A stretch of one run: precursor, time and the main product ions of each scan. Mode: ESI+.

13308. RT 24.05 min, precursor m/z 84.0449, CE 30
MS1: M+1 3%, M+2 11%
above 50% of base peak at m/z 84.0449.
15-50% at m/z 56.0502.

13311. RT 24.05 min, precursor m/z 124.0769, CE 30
above 50% of base peak at m/z 83.0609.
15-50% at m/z 59.0900 80.8963 83.0564.

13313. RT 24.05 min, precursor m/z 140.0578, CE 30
above 50% of base peak at m/z 58.0294 140.0578.
15-50% at m/z 81.0214 99.0555.
below 15% at m/z 69.9929 99.0317 122.0474.

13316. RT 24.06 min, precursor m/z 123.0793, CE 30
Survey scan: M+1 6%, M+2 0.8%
above 50% of base peak at m/z 82.0531.

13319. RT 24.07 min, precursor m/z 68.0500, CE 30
above 50% of base peak at m/z 68.0501.
15-50% at m/z 68.0330.
below 15% at m/z 67.0297 68.0267.

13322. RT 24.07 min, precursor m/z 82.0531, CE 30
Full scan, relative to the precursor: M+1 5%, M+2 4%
above 50% of base peak at m/z 55.0379 82.0531.
15-50% at m/z 54.0344.
below 15% at m/z 55.9075 75.0936.

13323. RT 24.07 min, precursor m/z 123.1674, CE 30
above 50% of base peak at m/z 82.0530.

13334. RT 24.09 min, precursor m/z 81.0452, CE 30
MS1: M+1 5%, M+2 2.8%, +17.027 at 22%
above 50% of base peak at m/z 54.0345.
15-50% at m/z 81.0452.
below 15% at m/z 79.0548.

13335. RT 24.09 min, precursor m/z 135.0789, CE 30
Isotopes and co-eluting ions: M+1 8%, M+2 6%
above 50% of base peak at m/z 93.0451 94.0529 135.0792.
below 15% at m/z 84.0323 95.0608 107.0857 108.0431.

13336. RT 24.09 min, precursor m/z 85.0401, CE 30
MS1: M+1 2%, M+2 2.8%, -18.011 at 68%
above 50% of base peak at m/z 85.0402.
below 15% at m/z 56.0501 57.0342 57.0535 57.0705 67.0548 68.0249.

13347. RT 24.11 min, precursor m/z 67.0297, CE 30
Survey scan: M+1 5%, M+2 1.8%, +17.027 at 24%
above 50% of base peak at m/z 67.0297.
below 15% at m/z 67.0548.

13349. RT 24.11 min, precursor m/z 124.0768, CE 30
above 50% of base peak at m/z 83.0564 83.0609.
15-50% at m/z 82.0531.

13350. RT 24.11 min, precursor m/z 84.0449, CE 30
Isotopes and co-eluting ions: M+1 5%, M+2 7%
above 50% of base peak at m/z 84.0449.
15-50% at m/z 56.0502.

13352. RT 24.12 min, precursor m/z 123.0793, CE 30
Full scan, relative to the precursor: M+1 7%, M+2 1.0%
above 50% of base peak at m/z 82.0530.

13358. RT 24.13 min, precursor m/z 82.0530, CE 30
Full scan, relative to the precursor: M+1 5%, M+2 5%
above 50% of base peak at m/z 55.0379 82.0530.
15-50% at m/z 54.0345 67.0297.
below 15% at m/z 70.9484.

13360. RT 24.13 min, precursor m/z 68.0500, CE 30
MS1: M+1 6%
above 50% of base peak at m/z 68.0501.
15-50% at m/z 68.0331.
below 15% at m/z 67.0297 68.0268.

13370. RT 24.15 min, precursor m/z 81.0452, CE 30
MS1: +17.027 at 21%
above 50% of base peak at m/z 54.0346.
15-50% at m/z 81.0453.
below 15% at m/z 79.0548.

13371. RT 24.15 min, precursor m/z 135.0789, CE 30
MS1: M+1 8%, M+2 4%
above 50% of base peak at m/z 93.0452 94.0530 135.0792.
below 15% at m/z 84.0323 108.0433.

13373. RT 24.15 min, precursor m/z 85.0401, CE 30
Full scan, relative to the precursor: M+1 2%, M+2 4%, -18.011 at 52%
above 50% of base peak at m/z 85.0401.
below 15% at m/z 57.0341 57.0535 67.0548 68.0249.

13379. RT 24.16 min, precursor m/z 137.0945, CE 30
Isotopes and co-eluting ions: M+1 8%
above 50% of base peak at m/z 55.0423.
15-50% at m/z 54.0345 95.0608 137.0947.
below 15% at m/z 93.0702 96.0559 109.0644.

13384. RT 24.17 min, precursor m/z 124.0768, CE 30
above 50% of base peak at m/z 83.0564 83.0607.
15-50% at m/z 82.0529 83.0500.
below 15% at m/z 53.9426 90.0977.

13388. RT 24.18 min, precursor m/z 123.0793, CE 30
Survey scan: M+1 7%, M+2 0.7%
above 50% of base peak at m/z 82.0531.
below 15% at m/z 123.0790.

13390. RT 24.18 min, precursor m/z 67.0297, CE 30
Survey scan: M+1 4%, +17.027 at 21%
above 50% of base peak at m/z 67.0298.
below 15% at m/z 66.9935 67.0548 67.0649.

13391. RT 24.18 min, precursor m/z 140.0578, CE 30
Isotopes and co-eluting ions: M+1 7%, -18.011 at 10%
above 50% of base peak at m/z 58.0294 140.0579.
15-50% at m/z 81.0214 99.0556.
below 15% at m/z 57.0454 69.9929 99.0318 122.0476.

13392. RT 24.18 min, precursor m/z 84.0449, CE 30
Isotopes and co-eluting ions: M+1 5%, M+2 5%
above 50% of base peak at m/z 84.0449.
15-50% at m/z 56.0502.

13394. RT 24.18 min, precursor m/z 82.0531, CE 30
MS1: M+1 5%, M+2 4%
above 50% of base peak at m/z 55.0379 82.0530.
15-50% at m/z 54.0345.
below 15% at m/z 55.0392.

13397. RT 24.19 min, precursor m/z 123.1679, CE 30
above 50% of base peak at m/z 82.0531.

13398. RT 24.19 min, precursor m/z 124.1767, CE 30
above 50% of base peak at m/z 83.0608.
15-50% at m/z 83.0564.

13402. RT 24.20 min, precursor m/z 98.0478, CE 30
above 50% of base peak at m/z 57.0454 81.0453.
15-50% at m/z 54.0345 56.0376 98.0479.
below 15% at m/z 57.0216 71.0610.

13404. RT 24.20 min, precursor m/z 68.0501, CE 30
above 50% of base peak at m/z 68.0501.
15-50% at m/z 68.0331.
below 15% at m/z 67.0296 68.0267.

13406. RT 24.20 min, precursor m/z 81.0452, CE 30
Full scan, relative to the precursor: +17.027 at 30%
above 50% of base peak at m/z 54.0346.
15-50% at m/z 81.0453.

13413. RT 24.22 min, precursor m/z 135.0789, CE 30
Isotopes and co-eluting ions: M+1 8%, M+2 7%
above 50% of base peak at m/z 93.0452 94.0530 135.0792.
below 15% at m/z 68.0375 84.0323 108.0433.

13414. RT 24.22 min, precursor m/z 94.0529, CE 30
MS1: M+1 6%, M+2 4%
above 50% of base peak at m/z 52.0189 53.0267 94.0530.
15-50% at m/z 54.0345 67.0423.
below 15% at m/z 66.0344 70.0294 83.0244 84.0323.

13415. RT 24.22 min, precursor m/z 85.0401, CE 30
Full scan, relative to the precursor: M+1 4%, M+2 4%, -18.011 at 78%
above 50% of base peak at m/z 85.0402.
below 15% at m/z 57.0342 57.0535 67.0549 68.0250.

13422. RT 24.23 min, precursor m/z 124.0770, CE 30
above 50% of base peak at m/z 83.0609.
15-50% at m/z 83.0564.
below 15% at m/z 82.0531 85.9640 121.0566.

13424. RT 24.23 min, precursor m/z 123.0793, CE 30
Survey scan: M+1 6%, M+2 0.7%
above 50% of base peak at m/z 82.0531.

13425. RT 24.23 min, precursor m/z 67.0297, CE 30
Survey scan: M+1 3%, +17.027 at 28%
above 50% of base peak at m/z 67.0298.
below 15% at m/z 67.0548.

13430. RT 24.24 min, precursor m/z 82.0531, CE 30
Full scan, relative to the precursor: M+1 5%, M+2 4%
above 50% of base peak at m/z 55.0379 82.0531.
15-50% at m/z 54.0345 67.0298 80.0672.

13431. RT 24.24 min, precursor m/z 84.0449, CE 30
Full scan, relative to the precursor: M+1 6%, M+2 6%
above 50% of base peak at m/z 84.0450.
15-50% at m/z 56.0502.

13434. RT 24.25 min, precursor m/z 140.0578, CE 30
above 50% of base peak at m/z 58.0294 140.0580.
15-50% at m/z 81.0215 99.0557.
below 15% at m/z 57.0454 69.9930 98.0717 99.0318 122.0474.

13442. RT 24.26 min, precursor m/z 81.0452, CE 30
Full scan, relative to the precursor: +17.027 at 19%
above 50% of base peak at m/z 54.0345.
15-50% at m/z 81.0452.

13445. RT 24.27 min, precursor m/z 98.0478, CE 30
above 50% of base peak at m/z 57.0454 81.0453.
15-50% at m/z 54.0345 56.0376 98.0479.
below 15% at m/z 57.0216 71.0610.

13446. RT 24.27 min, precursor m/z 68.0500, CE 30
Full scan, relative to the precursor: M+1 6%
above 50% of base peak at m/z 68.0501.
15-50% at m/z 68.0331.
below 15% at m/z 67.0297 68.0266.

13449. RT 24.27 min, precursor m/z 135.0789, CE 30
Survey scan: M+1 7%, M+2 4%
above 50% of base peak at m/z 93.0451 94.0529 135.0791.
below 15% at m/z 84.0322 108.0432.

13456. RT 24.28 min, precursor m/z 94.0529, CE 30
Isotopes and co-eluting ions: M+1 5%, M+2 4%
above 50% of base peak at m/z 52.0188 53.0267 94.0529.
15-50% at m/z 54.0345 67.0422.
below 15% at m/z 66.0343 70.0293 83.0244 84.0322.

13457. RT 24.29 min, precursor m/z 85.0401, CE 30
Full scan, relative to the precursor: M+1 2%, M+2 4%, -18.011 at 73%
above 50% of base peak at m/z 85.0401.
below 15% at m/z 57.0341 57.0534 57.0705 67.0548.

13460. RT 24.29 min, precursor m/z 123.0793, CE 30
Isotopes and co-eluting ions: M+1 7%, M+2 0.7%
above 50% of base peak at m/z 82.0531.

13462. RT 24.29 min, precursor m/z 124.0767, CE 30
above 50% of base peak at m/z 83.0608.
15-50% at m/z 82.0529 83.0564.

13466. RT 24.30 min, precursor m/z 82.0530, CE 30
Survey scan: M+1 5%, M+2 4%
above 50% of base peak at m/z 55.0378 82.0531.
15-50% at m/z 54.0344 67.0295.
below 15% at m/z 55.0185 62.0091.

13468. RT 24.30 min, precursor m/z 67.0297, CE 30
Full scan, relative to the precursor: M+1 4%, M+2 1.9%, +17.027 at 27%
above 50% of base peak at m/z 67.0298.
below 15% at m/z 66.9934 67.0548 67.0650.

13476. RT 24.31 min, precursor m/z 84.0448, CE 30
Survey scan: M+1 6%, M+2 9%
above 50% of base peak at m/z 84.0450.
15-50% at m/z 56.0502.

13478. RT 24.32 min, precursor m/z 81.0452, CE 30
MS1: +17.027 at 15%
above 50% of base peak at m/z 54.0345.
15-50% at m/z 81.0452.

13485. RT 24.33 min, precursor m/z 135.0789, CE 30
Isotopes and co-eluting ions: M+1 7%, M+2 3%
above 50% of base peak at m/z 93.0452 94.0530 135.0792.
below 15% at m/z 84.0323 108.0433.

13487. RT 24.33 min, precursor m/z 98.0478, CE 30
above 50% of base peak at m/z 57.0454 81.0453.
15-50% at m/z 54.0345 56.0376 98.0479.
below 15% at m/z 57.0216 71.0610.

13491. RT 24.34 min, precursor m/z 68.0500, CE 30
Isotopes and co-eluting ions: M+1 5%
above 50% of base peak at m/z 68.0501.
15-50% at m/z 68.0331.
below 15% at m/z 67.0297 68.0267.

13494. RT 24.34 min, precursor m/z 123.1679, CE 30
above 50% of base peak at m/z 82.0531.

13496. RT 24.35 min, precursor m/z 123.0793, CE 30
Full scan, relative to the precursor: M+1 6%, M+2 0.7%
above 50% of base peak at m/z 82.0531.

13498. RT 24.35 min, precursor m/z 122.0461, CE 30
above 50% of base peak at m/z 82.0532.

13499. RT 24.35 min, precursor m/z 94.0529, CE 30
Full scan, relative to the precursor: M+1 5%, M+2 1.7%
above 50% of base peak at m/z 52.0189 53.0267 94.0530.
15-50% at m/z 67.0423.
below 15% at m/z 54.0345 66.0345 70.0294 83.0245 84.0324.

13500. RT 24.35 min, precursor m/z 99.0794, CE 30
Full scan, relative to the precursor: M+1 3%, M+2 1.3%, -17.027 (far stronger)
above 50% of base peak at m/z 57.0454 57.0580 58.0294 58.0532.
15-50% at m/z 59.0610 69.0579 82.0487 84.0561.
below 15% at m/z 54.0345 56.0501 71.0498 71.0610 72.0450 72.0688 81.0453 81.0705 82.0293 99.0796.

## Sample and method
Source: Mus musculus
Acquired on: Thermo Q Exactive HF-X Orbitrap
Extract: acetonitrile/methanol/water 4/4/2
Method: HILIC positive mode
Material: Liver
Genotype: hepatic Pptc7 knockout
Treatment: fasting 18 h
This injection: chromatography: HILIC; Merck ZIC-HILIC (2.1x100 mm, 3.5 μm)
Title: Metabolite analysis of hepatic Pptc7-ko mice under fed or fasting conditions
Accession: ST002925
